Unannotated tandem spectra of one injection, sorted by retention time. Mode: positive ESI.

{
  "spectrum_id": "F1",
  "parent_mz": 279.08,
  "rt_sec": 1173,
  "moz": [237.028, 209.033, 191.023, 183.018, 179.000, 173.012, 165.007, 160.990, 149.023, 146.996, 145.017, 136.953, 118.943, 100.991],
  "relInt": [11, 12, 48, 10, 100, 10, 29, 52, 30, 14, 7, 12, 15, 11]
}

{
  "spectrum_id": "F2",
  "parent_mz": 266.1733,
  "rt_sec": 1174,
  "moz": [191.023, 183.018, 175.977, 174.992, 165.007, 146.996, 128.986, 119.002, 116.964, 100.991, 98.976, 90.948, 84.960, 56.966],
  "relInt": [17, 38, 18, 11, 100, 42, 14, 13, 12, 49, 12, 15, 34, 17]
}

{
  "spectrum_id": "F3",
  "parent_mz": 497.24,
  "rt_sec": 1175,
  "moz": [497.234, 495.287, 445.069, 430.351, 427.059, 417.261, 410.272, 409.168, 365.007, 360.310, 316.285, 266.173, 199.169, 171.138],
  "relInt": [100, 4, 6, 3, 18, 4, 5, 4, 4, 4, 3, 4, 5, 6]
}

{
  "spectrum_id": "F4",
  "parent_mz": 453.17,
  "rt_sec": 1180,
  "moz": [451.262, 445.070, 435.333, 427.059, 365.007, 360.312, 346.997, 316.284, 268.942, 253.141, 245.071, 199.170, 171.138, 133.086],
  "relInt": [19, 22, 34, 100, 38, 22, 28, 18, 28, 40, 20, 46, 65, 33]
}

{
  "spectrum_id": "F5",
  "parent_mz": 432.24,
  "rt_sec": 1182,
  "moz": [413.077, 329.177, 315.161, 313.204, 312.298, 311.294, 299.189, 285.009, 177.112, 136.084, 135.081, 133.086, 129.055, 120.089],
  "relInt": [18, 16, 16, 17, 20, 69, 11, 16, 11, 11, 100, 47, 12, 21]
}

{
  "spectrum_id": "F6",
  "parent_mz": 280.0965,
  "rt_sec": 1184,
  "moz": [191.022, 180.003, 179.000, 177.005, 165.007, 160.990, 149.023, 146.996, 136.953, 118.943, 100.991, 90.948, 72.938, 57.071],
  "relInt": [5, 7, 100, 5, 8, 53, 31, 4, 37, 57, 5, 7, 4, 6]
}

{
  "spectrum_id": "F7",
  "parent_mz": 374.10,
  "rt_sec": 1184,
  "moz": [358.067, 357.067, 356.070, 343.080, 313.204, 301.060, 300.062, 288.007, 287.007, 286.010, 285.009, 270.975, 269.977, 268.975],
  "relInt": [8, 23, 25, 7, 7, 7, 9, 19, 87, 100, 55, 11, 13, 6]
}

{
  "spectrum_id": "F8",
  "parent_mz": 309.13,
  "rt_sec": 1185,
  "moz": [309.131, 250.178, 237.028, 209.033, 207.966, 206.996, 191.023, 177.055, 165.007, 150.027, 149.023, 146.996, 98.985, 89.060],
  "relInt": [80, 13, 8, 7, 6, 6, 19, 18, 13, 11, 100, 6, 6, 6]
}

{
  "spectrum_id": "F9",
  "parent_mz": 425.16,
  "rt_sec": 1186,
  "moz": [395.303, 385.818, 354.200, 339.221, 324.326, 322.312, 321.210, 305.102, 253.143, 227.202, 172.142, 171.138, 133.087, 119.050],
  "relInt": [28, 10, 6, 22, 59, 17, 10, 11, 10, 11, 6, 100, 17, 6]
}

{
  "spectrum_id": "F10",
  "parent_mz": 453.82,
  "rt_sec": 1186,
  "moz": [448.363, 445.070, 430.353, 427.059, 404.337, 386.326, 360.311, 355.192, 342.299, 316.284, 268.940, 199.169, 171.138, 133.086],
  "relInt": [28, 24, 38, 41, 47, 28, 56, 38, 22, 64, 22, 66, 100, 38]
}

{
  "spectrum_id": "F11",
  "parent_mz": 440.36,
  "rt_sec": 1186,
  "moz": [438.192, 410.275, 404.335, 399.876, 394.300, 360.310, 340.821, 339.220, 316.284, 275.107, 228.204, 227.201, 177.112, 133.086],
  "relInt": [22, 11, 6, 6, 13, 6, 8, 10, 6, 7, 22, 100, 11, 41]
}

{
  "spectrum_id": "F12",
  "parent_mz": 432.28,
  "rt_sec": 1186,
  "moz": [413.076, 329.177, 315.162, 313.204, 312.297, 311.294, 285.009, 177.112, 147.065, 136.084, 135.081, 133.086, 129.055, 120.089],
  "relInt": [11, 19, 11, 9, 10, 33, 10, 10, 9, 11, 100, 40, 12, 24]
}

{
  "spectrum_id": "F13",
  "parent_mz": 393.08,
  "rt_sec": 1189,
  "moz": [359.066, 358.068, 333.173, 291.126, 288.007, 263.042, 228.204, 227.201, 173.133, 167.034, 150.027, 149.023, 133.086, 119.049],
  "relInt": [2, 4, 2, 5, 3, 3, 14, 100, 9, 6, 8, 72, 2, 2]
}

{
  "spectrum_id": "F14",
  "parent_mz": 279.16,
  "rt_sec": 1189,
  "moz": [230.868, 197.011, 180.003, 179.000, 177.005, 161.992, 160.990, 158.994, 150.027, 149.023, 136.953, 118.943, 116.964, 90.948],
  "relInt": [2, 3, 6, 100, 5, 3, 45, 2, 3, 34, 10, 14, 2, 2]
}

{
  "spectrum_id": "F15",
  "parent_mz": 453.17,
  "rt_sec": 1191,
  "moz": [448.364, 430.353, 426.270, 409.272, 404.337, 386.328, 361.315, 360.311, 342.301, 316.284, 254.247, 199.169, 171.138, 133.086],
  "relInt": [34, 50, 29, 22, 73, 41, 25, 100, 29, 90, 25, 70, 74, 32]
}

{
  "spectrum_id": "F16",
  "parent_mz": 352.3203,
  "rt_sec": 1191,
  "moz": [133.086, 113.060, 109.102, 103.076, 97.102, 95.086, 89.060, 85.102, 83.086, 81.071, 71.086, 69.071, 67.055, 57.071],
  "relInt": [23, 27, 32, 36, 21, 52, 100, 33, 29, 49, 40, 29, 24, 41]
}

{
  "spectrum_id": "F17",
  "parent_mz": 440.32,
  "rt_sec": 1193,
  "moz": [438.190, 410.275, 404.336, 399.874, 360.310, 340.821, 316.283, 228.204, 227.201, 202.037, 188.022, 184.027, 177.112, 133.086],
  "relInt": [12, 16, 8, 9, 10, 8, 9, 21, 100, 6, 10, 7, 11, 38]
}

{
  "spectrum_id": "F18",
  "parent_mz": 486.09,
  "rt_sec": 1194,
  "moz": [327.158, 265.015, 260.012, 252.007, 248.008, 247.006, 245.993, 233.997, 189.956, 187.976, 173.961, 169.966, 161.961, 135.945],
  "relInt": [29, 40, 30, 31, 21, 100, 26, 41, 73, 57, 27, 95, 28, 26]
}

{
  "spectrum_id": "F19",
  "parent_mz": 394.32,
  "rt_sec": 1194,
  "moz": [355.192, 337.182, 336.185, 291.126, 239.149, 228.204, 227.200, 195.123, 177.112, 173.132, 150.027, 149.023, 133.086, 113.060],
  "relInt": [6, 4, 3, 3, 4, 17, 100, 3, 4, 6, 6, 12, 15, 3]
}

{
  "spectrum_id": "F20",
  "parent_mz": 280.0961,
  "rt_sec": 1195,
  "moz": [180.002, 179.000, 177.005, 161.992, 160.989, 150.027, 149.023, 148.990, 136.953, 118.943, 116.964, 90.948, 72.938, 57.071],
  "relInt": [7, 100, 4, 4, 53, 3, 26, 3, 36, 57, 3, 6, 4, 5]
}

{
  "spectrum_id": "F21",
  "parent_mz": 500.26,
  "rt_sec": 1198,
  "moz": [498.235, 425.141, 411.274, 410.165, 409.162, 265.015, 260.014, 252.008, 247.005, 233.997, 199.169, 187.977, 169.966, 161.961],
  "relInt": [20, 23, 28, 24, 100, 19, 43, 33, 62, 46, 48, 27, 21, 33]
}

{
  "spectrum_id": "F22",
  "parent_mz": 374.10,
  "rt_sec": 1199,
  "moz": [357.068, 356.070, 343.081, 313.204, 301.059, 300.062, 288.006, 287.007, 286.010, 285.009, 270.975, 269.977, 195.084, 173.132],
  "relInt": [22, 23, 8, 8, 8, 8, 20, 89, 100, 58, 12, 12, 10, 8]
}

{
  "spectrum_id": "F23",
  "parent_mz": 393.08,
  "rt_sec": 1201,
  "moz": [358.067, 333.172, 331.177, 291.125, 287.007, 263.042, 255.211, 228.204, 227.200, 173.132, 173.010, 167.034, 150.027, 149.023],
  "relInt": [5, 2, 3, 5, 3, 3, 3, 14, 100, 11, 2, 6, 9, 79]
}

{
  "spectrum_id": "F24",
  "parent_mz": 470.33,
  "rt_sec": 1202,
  "moz": [443.138, 425.127, 410.272, 409.163, 299.258, 263.059, 245.049, 242.284, 185.012, 184.074, 172.141, 171.138, 143.002, 133.086],
  "relInt": [10, 8, 9, 12, 6, 5, 4, 5, 12, 6, 12, 100, 6, 8]
}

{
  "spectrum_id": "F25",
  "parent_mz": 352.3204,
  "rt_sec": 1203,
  "moz": [133.086, 123.117, 109.102, 103.076, 97.102, 95.086, 89.060, 85.102, 83.086, 81.071, 71.086, 69.071, 67.055, 57.071],
  "relInt": [24, 27, 46, 38, 31, 84, 100, 34, 37, 73, 43, 39, 38, 47]
}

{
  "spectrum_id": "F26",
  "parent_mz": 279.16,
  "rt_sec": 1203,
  "moz": [197.011, 180.002, 179.000, 177.005, 161.992, 160.989, 158.994, 150.027, 149.023, 136.953, 118.943, 116.964, 90.948],
  "relInt": [2, 7, 100, 5, 3, 51, 2, 2, 23, 10, 17, 2, 2]
}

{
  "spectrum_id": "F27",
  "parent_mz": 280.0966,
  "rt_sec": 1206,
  "moz": [197.011, 180.003, 179.000, 177.005, 161.992, 160.989, 150.027, 149.023, 136.953, 118.943, 116.964, 90.948, 72.938, 57.071],
  "relInt": [3, 7, 100, 5, 3, 53, 3, 30, 35, 58, 3, 6, 3, 6]
}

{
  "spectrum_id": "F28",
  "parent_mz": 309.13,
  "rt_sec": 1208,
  "moz": [309.131, 250.177, 178.058, 177.055, 150.027, 149.023, 89.060],
  "relInt": [18, 4, 3, 17, 12, 100, 3]
}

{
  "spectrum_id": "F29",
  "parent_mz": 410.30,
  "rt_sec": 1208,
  "moz": [404.336, 386.325, 360.311, 342.299, 339.220, 329.174, 321.209, 316.284, 272.259, 254.888, 221.875, 199.169, 171.138, 149.023],
  "relInt": [75, 45, 98, 38, 100, 34, 51, 100, 39, 41, 36, 72, 85, 66]
}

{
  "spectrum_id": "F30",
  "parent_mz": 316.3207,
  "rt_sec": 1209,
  "moz": [316.321, 298.310, 245.069, 221.033, 203.023, 109.102, 106.087, 95.086, 88.076, 85.102, 71.086, 70.066, 69.071, 57.071],
  "relInt": [100, 7, 6, 3, 7, 4, 24, 4, 16, 4, 7, 4, 3, 10]
}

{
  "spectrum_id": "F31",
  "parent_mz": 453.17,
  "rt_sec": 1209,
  "moz": [448.363, 427.060, 409.272, 404.337, 360.311, 316.284, 304.247, 272.258, 254.248, 227.199, 199.169, 172.141, 171.138, 133.086],
  "relInt": [20, 18, 11, 21, 32, 34, 11, 13, 11, 11, 37, 11, 100, 19]
}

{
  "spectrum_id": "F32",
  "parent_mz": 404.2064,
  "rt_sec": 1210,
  "moz": [373.091, 283.263, 147.065, 129.055, 122.068, 121.065, 119.049, 111.044, 106.074, 105.070, 93.070, 85.029, 83.050, 69.034],
  "relInt": [3, 3, 5, 8, 5, 52, 8, 6, 9, 100, 7, 4, 5, 16]
}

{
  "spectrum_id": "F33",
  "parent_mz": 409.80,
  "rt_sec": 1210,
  "moz": [404.337, 386.327, 382.245, 360.311, 339.221, 329.176, 316.284, 304.247, 272.258, 221.875, 199.169, 171.138, 149.023, 133.086],
  "relInt": [77, 52, 33, 100, 54, 29, 94, 29, 27, 27, 65, 80, 85, 33]
}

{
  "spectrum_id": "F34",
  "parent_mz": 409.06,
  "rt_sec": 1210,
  "moz": [404.337, 386.326, 382.243, 360.310, 342.300, 339.220, 316.284, 304.248, 272.256, 254.888, 199.169, 171.138, 149.023, 133.086],
  "relInt": [82, 44, 28, 97, 30, 35, 100, 32, 30, 35, 54, 87, 63, 26]
}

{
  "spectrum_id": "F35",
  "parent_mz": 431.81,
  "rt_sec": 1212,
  "moz": [360.310, 347.188, 333.172, 330.180, 329.177, 328.181, 316.284, 311.294, 147.065, 136.084, 135.081, 133.086, 129.055, 120.089],
  "relInt": [10, 13, 9, 10, 33, 9, 9, 27, 10, 10, 100, 31, 11, 22]
}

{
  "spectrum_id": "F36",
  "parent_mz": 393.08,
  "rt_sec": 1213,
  "moz": [358.068, 333.174, 291.125, 288.008, 263.042, 255.211, 228.204, 227.200, 189.005, 174.136, 173.132, 167.034, 150.027, 149.023],
  "relInt": [4, 3, 6, 3, 3, 4, 12, 91, 2, 2, 14, 8, 12, 100]
}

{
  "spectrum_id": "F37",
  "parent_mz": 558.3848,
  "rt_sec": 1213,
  "moz": [172.141, 171.138, 133.086, 113.060, 89.060, 57.071],
  "relInt": [11, 100, 6, 5, 18, 3]
}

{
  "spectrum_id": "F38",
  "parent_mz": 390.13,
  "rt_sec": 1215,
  "moz": [357.068, 356.070, 355.070, 299.061, 287.007, 286.010, 285.009, 268.978, 263.993, 245.982, 173.132, 167.034, 149.023, 133.086],
  "relInt": [22, 30, 60, 10, 19, 25, 71, 10, 11, 24, 13, 9, 100, 10]
}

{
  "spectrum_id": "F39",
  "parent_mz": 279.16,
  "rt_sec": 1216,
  "moz": [197.011, 180.002, 179.000, 177.005, 161.992, 160.989, 158.994, 150.027, 149.023, 136.953, 118.943, 116.964, 90.948],
  "relInt": [2, 6, 100, 5, 3, 51, 3, 2, 25, 11, 16, 2, 2]
}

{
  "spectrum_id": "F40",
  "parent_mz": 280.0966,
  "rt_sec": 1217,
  "moz": [180.003, 179.000, 177.005, 161.992, 160.989, 150.027, 149.023, 148.990, 136.953, 118.943, 116.964, 90.948, 72.938, 57.071],
  "relInt": [7, 100, 4, 3, 50, 4, 35, 2, 39, 51, 2, 7, 3, 6]
}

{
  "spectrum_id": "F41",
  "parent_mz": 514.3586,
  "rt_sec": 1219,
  "moz": [172.141, 171.138, 133.086, 113.060, 89.060, 57.071],
  "relInt": [12, 100, 5, 2, 15, 2]
}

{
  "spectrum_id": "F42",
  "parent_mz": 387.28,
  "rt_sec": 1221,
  "moz": [356.070, 355.070, 329.176, 299.061, 286.009, 285.009, 268.978, 225.042, 223.063, 177.112, 167.055, 133.086, 129.055, 121.065],
  "relInt": [37, 98, 5, 12, 24, 100, 11, 7, 7, 4, 4, 14, 7, 4]
}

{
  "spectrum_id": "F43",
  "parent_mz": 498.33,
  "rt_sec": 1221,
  "moz": [425.141, 411.274, 410.271, 409.269, 228.204, 227.200, 199.169, 172.141, 171.138],
  "relInt": [3, 7, 24, 2, 3, 15, 8, 13, 100]
}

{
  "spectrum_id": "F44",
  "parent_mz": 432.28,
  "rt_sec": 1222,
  "moz": [404.335, 360.310, 348.274, 333.173, 329.177, 316.284, 315.162, 311.294, 272.259, 136.084, 135.080, 133.086, 129.055, 120.089],
  "relInt": [14, 19, 9, 13, 17, 27, 15, 29, 12, 11, 100, 32, 11, 24]
}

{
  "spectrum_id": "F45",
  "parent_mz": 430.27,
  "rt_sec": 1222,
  "moz": [404.336, 360.311, 347.188, 329.177, 328.182, 327.160, 316.284, 311.294, 272.258, 177.112, 135.080, 133.086, 129.055, 119.086],
  "relInt": [8, 11, 6, 14, 6, 6, 15, 21, 9, 5, 45, 15, 5, 100]
}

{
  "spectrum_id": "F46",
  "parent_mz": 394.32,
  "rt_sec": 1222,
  "moz": [360.311, 355.193, 337.182, 336.185, 316.284, 291.125, 239.149, 228.204, 227.200, 177.112, 173.132, 150.027, 149.023, 133.086],
  "relInt": [4, 13, 6, 5, 4, 4, 4, 17, 100, 4, 13, 9, 17, 18]
}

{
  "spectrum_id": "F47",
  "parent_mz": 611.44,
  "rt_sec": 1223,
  "moz": [533.363, 418.995, 357.068, 356.070, 355.070, 300.062, 299.062, 286.010, 285.010, 239.094, 228.204, 227.201, 175.076, 173.060],
  "relInt": [4, 4, 7, 10, 25, 4, 12, 4, 16, 11, 16, 100, 4, 7]
}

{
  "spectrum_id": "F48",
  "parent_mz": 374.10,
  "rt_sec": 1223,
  "moz": [358.067, 357.067, 356.070, 301.059, 300.062, 288.007, 287.007, 286.010, 285.009, 270.975, 269.978, 268.975, 195.084, 173.132],
  "relInt": [7, 23, 24, 8, 8, 19, 87, 100, 55, 10, 12, 7, 13, 11]
}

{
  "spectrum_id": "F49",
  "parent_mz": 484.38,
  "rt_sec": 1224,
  "moz": [425.139, 422.293, 394.300, 360.311, 316.284, 257.958, 254.145, 253.141, 228.204, 227.200, 177.112, 175.076, 173.060, 171.138],
  "relInt": [7, 4, 7, 4, 5, 4, 4, 25, 23, 100, 7, 4, 5, 6]
}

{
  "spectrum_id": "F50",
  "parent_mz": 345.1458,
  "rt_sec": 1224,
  "moz": [305.851, 240.232, 176.989, 174.992, 133.086, 116.995, 114.092, 98.985, 89.060, 57.071],
  "relInt": [3, 3, 3, 13, 5, 2, 2, 100, 12, 3]
}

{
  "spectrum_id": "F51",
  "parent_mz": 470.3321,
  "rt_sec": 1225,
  "moz": [172.141, 171.138, 133.086, 89.060, 57.071],
  "relInt": [11, 100, 4, 11, 3]
}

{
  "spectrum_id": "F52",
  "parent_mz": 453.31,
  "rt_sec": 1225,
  "moz": [448.363, 430.353, 409.272, 404.337, 360.310, 348.274, 316.284, 272.258, 254.248, 227.200, 199.169, 172.141, 171.138, 133.086],
  "relInt": [5, 3, 2, 3, 5, 2, 7, 4, 2, 2, 10, 11, 100, 5]
}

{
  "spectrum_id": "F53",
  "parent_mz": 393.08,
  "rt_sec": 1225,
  "moz": [358.068, 333.173, 315.161, 291.125, 263.042, 255.211, 246.985, 228.204, 227.201, 174.136, 173.133, 167.034, 150.027, 149.023],
  "relInt": [3, 3, 2, 7, 3, 4, 2, 13, 100, 3, 17, 6, 11, 88]
}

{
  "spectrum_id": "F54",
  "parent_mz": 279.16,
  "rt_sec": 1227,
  "moz": [197.010, 180.002, 179.000, 177.005, 161.992, 160.989, 158.994, 149.023, 136.953, 118.943, 116.964, 90.948],
  "relInt": [2, 6, 100, 5, 3, 54, 3, 18, 9, 18, 2, 2]
}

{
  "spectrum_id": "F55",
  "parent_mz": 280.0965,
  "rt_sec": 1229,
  "moz": [197.011, 180.002, 179.000, 177.005, 161.992, 160.989, 150.027, 149.023, 136.953, 118.943, 116.947, 90.948, 72.938, 57.071],
  "relInt": [3, 7, 100, 4, 3, 50, 4, 33, 31, 55, 3, 5, 3, 7]
}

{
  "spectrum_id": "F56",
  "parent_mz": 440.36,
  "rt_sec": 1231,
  "moz": [438.192, 411.275, 410.272, 408.255, 404.337, 360.311, 348.273, 316.284, 288.254, 272.259, 228.204, 227.200, 177.112, 133.086],
  "relInt": [14, 20, 54, 9, 10, 19, 8, 23, 9, 11, 18, 100, 11, 40]
}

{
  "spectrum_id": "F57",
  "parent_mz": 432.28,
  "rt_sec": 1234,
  "moz": [347.188, 333.172, 329.177, 328.181, 316.285, 315.161, 311.294, 177.112, 147.065, 136.084, 135.081, 133.086, 129.055, 120.089],
  "relInt": [9, 13, 19, 8, 12, 16, 26, 10, 11, 11, 100, 30, 11, 23]
}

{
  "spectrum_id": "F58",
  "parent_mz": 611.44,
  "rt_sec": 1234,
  "moz": [533.366, 418.995, 357.068, 356.070, 355.070, 300.062, 299.062, 286.010, 285.010, 283.263, 239.095, 228.204, 227.201, 173.060],
  "relInt": [6, 5, 7, 10, 25, 4, 13, 4, 15, 4, 11, 15, 100, 6]
}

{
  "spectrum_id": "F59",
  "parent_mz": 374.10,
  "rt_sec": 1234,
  "moz": [357.067, 356.070, 343.081, 313.204, 301.060, 300.062, 288.007, 287.007, 286.010, 285.009, 270.976, 269.977, 195.084, 173.132],
  "relInt": [25, 22, 9, 9, 8, 10, 20, 94, 100, 53, 9, 11, 13, 12]
}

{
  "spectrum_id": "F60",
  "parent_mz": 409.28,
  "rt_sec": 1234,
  "moz": [404.336, 360.310, 348.273, 318.263, 316.284, 304.249, 272.258, 269.032, 254.248, 251.022, 199.169, 172.141, 171.138, 149.023],
  "relInt": [12, 17, 7, 6, 21, 7, 14, 8, 7, 6, 9, 12, 100, 10]
}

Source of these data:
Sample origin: Theonella swinhoei
Instrument: Q Exactive
Preparation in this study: Sponge extracts analysed by LC-MS on a Q Exactive; extraction phases and collision energy settings varied between runs.
Study: Theonella swinhoei (white chemotype)
